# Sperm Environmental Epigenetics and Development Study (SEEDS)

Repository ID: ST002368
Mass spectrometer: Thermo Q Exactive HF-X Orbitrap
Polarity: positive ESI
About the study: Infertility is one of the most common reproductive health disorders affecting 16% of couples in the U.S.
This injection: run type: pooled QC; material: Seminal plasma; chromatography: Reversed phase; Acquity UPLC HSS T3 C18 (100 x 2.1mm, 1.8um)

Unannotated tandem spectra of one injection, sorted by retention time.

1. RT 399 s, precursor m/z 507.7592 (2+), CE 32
- 72.0810/17
- 74.0600/14
- 84.0445/39
- 84.0809/22
- 86.0964/44
- 88.0395/12
- 102.0550/71
- 110.0714/48
- 120.0653/25
- 129.1022/58
- 130.0662/11
- 130.0869/12
- 140.0707/16
- 147.1128/30
- 156.1025/10
- 167.0809/11
- 185.0921/16
- 195.0766/17
- 201.1237/100
- 213.0866/17
- 226.1190/18
- 229.1187/13
- 241.0823/31
- 244.1304/13
- 253.0922/17
- 259.0919/31
- 261.1557/33
- 324.1193/17
- 332.1931/79
- 342.1289/20
- 431.2634/45
- 471.1714/40
- 482.1644/13
- 544.3482/26
- 584.2579/13
- 787.2992/16

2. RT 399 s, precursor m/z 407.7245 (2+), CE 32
- 70.0653/100
- 72.0810/22
- 86.0969/24
- 88.0396/33
- 90.0432/19
- 98.0237/18
- 110.0721/18
- 133.0609/64
- 155.3203/16
- 203.1031/90
- 244.0923/46
- 247.3834/18
- 302.7946/22
- 381.0889/21
- 472.2874/28
- 499.2685/26
- 571.3557/56
- 612.3339/21

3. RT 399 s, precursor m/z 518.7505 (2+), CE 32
- 72.0807/3
- 84.0446/8
- 84.0808/18
- 86.0967/6
- 102.0551/12
- 110.0713/11
- 120.0811/7
- 129.1022/13
- 130.0501/3
- 130.0856/5
- 140.0703/5
- 147.1131/7
- 151.0850/2
- 185.0920/3
- 195.0790/2
- 201.1239/3
- 213.0867/3
- 226.0774/2
- 226.1216/2
- 241.0835/5
- 259.0928/5
- 261.1554/3
- 324.1164/3
- 337.1492/2
- 342.1292/3
- 354.1744/4
- 364.1136/2
- 471.1693/7
- 493.1613/3
- 510.2341/2
- 518.7510/100
- 549.2974/2
- 584.2520/3
- 890.3785/2
- 891.3818/3
- 1014.5378/3

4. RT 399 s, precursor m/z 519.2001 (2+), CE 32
- 72.0807/17
- 84.0445/37
- 84.0808/100
- 86.0966/36
- 102.0552/77
- 110.0713/41
- 120.0813/13
- 129.1025/97
- 130.0500/12
- 130.0869/41
- 136.0759/12
- 140.0709/32
- 147.1124/44
- 185.0926/18
- 195.0771/13
- 201.1235/17
- 213.0876/15
- 226.0776/11
- 226.1205/12
- 241.0810/24
- 259.0922/29
- 261.1575/15
- 324.1171/13
- 332.1944/13
- 342.1285/16
- 354.1761/22
- 364.1110/15
- 453.2563/13
- 471.1705/36
- 493.1542/23
- 509.7469/14
- 510.2347/21
- 584.2598/17
- 890.3882/20
- 891.3845/11
- 1014.4888/15

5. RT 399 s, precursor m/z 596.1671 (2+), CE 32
- 84.0444/25
- 84.0813/6
- 86.0964/20
- 101.0711/16
- 102.0552/10
- 110.0715/15
- 129.1021/9
- 130.0502/4
- 136.0758/30
- 147.0765/4
- 165.0545/8
- 182.0811/24
- 183.0818/4
- 185.1662/5
- 200.1030/5
- 235.1436/4
- 239.1510/20
- 241.0819/5
- 247.1087/7
- 256.1775/14
- 293.1123/20
- 369.2620/9
- 376.7239/5
- 440.7528/4
- 505.2709/7
- 505.7756/5
- 596.1648/100
- 681.4015/12
- 682.3897/4
- 724.4580/7
- 752.4358/10
- 880.4962/14
- 881.4915/6
- 1009.5264/5
- 1169.3534/21
- 1170.3352/13

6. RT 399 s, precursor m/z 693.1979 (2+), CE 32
- 101.0710/17
- 110.0716/100
- 120.0808/28
- 129.1025/48
- 130.0504/16
- 136.0757/32
- 147.0772/21
- 156.0774/10
- 185.1642/12
- 223.1081/46
- 226.1176/9
- 251.1044/20
- 319.1380/9
- 350.1705/9
- 351.6598/11
- 430.1829/11
- 462.2951/9
- 494.7009/21
- 495.2067/9
- 647.8184/9
- 652.3101/11
- 656.5683/9
- 662.5928/9
- 684.3289/14
- 688.3273/26
- 688.5846/18
- 688.8333/12
- 689.0839/11
- 689.3291/12
- 749.3788/9
- 779.3799/10
- 784.8864/9
- 785.3861/10
- 875.0863/9
- 1363.3971/27
- 1364.3752/18

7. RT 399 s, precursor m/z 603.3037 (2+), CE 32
- 84.0442/30
- 84.0810/24
- 86.0963/48
- 101.0716/16
- 102.0555/10
- 110.0714/100
- 120.0818/8
- 129.0670/9
- 129.1024/40
- 130.0496/9
- 131.1187/8
- 136.0765/12
- 144.0670/5
- 147.0774/11
- 156.0778/15
- 157.1337/5
- 185.1644/5
- 201.1248/12
- 209.1411/8
- 231.0962/5
- 237.1362/12
- 268.1596/5
- 302.8049/6
- 352.1610/5
- 460.2777/6
- 566.2835/6
- 594.3108/6
- 598.3080/10
- 598.5433/7
- 600.4708/7
- 600.8128/5
- 710.6169/6
- 714.0141/11
- 723.3706/12
- 723.6948/7
- 732.3682/8

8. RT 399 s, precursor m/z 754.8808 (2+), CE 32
- 105.0652/11
- 110.0717/93
- 120.0810/15
- 120.7748/11
- 126.0542/13
- 129.0645/11
- 129.1024/93
- 136.0759/21
- 138.0545/30
- 142.1222/11
- 149.3974/10
- 168.0651/14
- 186.0780/11
- 187.1440/17
- 215.7158/13
- 216.0968/17
- 302.7894/11
- 355.3900/13
- 383.1707/23
- 460.2759/13
- 462.3000/13
- 464.1994/15
- 471.1646/15
- 489.2750/18
- 527.0097/13
- 578.0161/15
- 584.2464/15
- 604.3206/17
- 682.3065/15
- 732.3844/16
- 750.3528/16
- 750.6190/16
- 754.8807/100

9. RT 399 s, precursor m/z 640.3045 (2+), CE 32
- 93.0442/8
- 101.0713/16
- 110.0715/100
- 111.0745/5
- 113.0729/6
- 119.0496/7
- 120.0814/22
- 129.1025/29
- 130.0494/6
- 136.0754/47
- 137.0794/5
- 165.0555/11
- 182.0801/17
- 201.1253/9
- 237.1265/15
- 253.0921/8
- 460.2756/10
- 462.2980/8
- 531.2446/6
- 531.5836/6
- 574.7804/6
- 575.2795/6
- 631.3045/7
- 631.5554/7
- 631.7980/8
- 635.5671/8
- 635.8077/20
- 636.0579/22
- 636.3034/18
- 636.5395/7
- 636.7885/6
- 640.3099/46
- 692.3374/6
- 765.0267/7
- 765.3583/6
- 787.3754/5

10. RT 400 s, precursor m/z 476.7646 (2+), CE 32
- 70.0657/2
- 84.0442/5
- 86.0965/100
- 87.0552/2
- 87.1001/3
- 101.0711/8
- 105.0668/3
- 110.0714/22
- 129.0665/3
- 143.1179/8
- 145.0610/2
- 156.0769/47
- 171.1128/21
- 198.0881/4
- 202.0811/2
- 216.0983/4
- 228.1354/4
- 240.0993/3
- 251.1544/2
- 269.1600/11
- 312.1297/3
- 353.1877/3
- 382.2468/6
- 411.2185/3
- 420.2284/2
- 467.7569/3
- 476.7620/19
- 493.2750/3
- 510.3011/3
- 571.2856/3
- 621.3386/2
- 638.3536/2
- 725.3903/2
- 782.4164/7
- 839.4381/14
- 840.4411/4

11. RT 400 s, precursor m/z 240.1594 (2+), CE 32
- 55.0546/10
- 59.7218/9
- 75.9585/11
- 81.0704/18
- 84.0814/20
- 99.0805/17
- 166.1044/23
- 173.1133/14
- 181.9178/35
- 200.1530/56
- 200.6589/13
- 222.1495/100
- 222.6532/23
- 226.0474/44
- 227.0278/16
- 229.0047/13
- 231.1554/31
- 242.0399/14
- 322.4059/10

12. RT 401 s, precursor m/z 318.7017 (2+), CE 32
- 84.0805/40
- 84.9596/8
- 95.0861/11
- 99.8806/9
- 105.0697/9
- 110.0711/100
- 119.0855/9
- 120.2241/8
- 129.1028/9
- 130.0867/9
- 133.1008/11
- 136.0877/10
- 147.1153/15
- 156.0775/35
- 157.1050/9
- 176.1093/9
- 199.1342/18
- 202.8758/13
- 206.8529/9
- 218.8689/29
- 220.8845/23
- 249.0984/13
- 266.1601/20
- 275.2012/16
- 284.1714/42
- 291.6842/35
- 292.1734/12
- 299.2009/16
- 300.6907/95
- 301.1923/35
- 302.7978/9
- 304.9371/11
- 309.6955/69
- 310.1978/30
- 322.9521/14
- 418.3044/8
